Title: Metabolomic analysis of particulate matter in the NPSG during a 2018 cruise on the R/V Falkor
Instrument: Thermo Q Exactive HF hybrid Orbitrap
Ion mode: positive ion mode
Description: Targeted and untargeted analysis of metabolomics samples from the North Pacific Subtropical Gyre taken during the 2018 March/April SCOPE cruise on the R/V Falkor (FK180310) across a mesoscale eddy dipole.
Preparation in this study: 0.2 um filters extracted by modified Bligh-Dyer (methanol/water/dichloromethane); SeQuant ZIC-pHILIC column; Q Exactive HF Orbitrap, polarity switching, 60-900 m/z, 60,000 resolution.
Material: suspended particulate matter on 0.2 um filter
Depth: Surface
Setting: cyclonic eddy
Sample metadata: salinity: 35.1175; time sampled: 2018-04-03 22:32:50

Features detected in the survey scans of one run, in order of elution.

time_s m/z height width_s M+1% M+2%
434 184.097 5.1e4 29 - -
434 154.050 4.8e4 19 - -
434 399.199 4.7e4 7 - -
435 95.061 1.3e5 61 - -
435 232.191 5.5e4 7 - -
435 239.089 5.3e4 18 - -
435 157.170 5.3e4 14 - -
435 278.212 4.5e4 7 - -
436 163.075 8.2e4 138 - -
436 204.159 8.0e4 19 - -
436 110.105 5.2e4 12 - -
436 127.050 5.0e4 27 - -
437 156.079 8.7e4 14 - -
437 184.105 5.2e4 19 - -
438 142.086 7.1e4 85 - -
438 220.154 5.7e4 31 - -
438 169.069 4.7e4 13 - -
439 213.112 1.4e5 86 - -
439 180.045 7.0e4 25 - -
439 84.045 6.8e4 25 - -
439 295.190 6.1e4 61 - -
439 172.072 5.6e4 7 - -
439 222.149 4.9e4 23 - -
439 244.191 4.9e4 5 - -
439 259.154 4.4e4 15 - -
439 223.064 1.3e5 16 - -
439 196.097 1.2e5 31 - -
439 189.098 8.2e4 12 - -
439 221.117 6.2e4 20 - -
439 325.163 5.5e4 20 - -
439 101.079 4.8e4 39 - -
440 124.897 3.2e5 47 - -
440 404.228 5.3e4 8 - -
442 149.060 5.2e4 23 - -
442 183.113 4.8e4 43 - -
444 247.166 4.9e4 5 - -
446 215.164 1.5e5 133 - -
446 76.103 1.0e5 15 - -
446 192.123 1.0e5 23 - -
446 145.050 8.6e4 26 - -
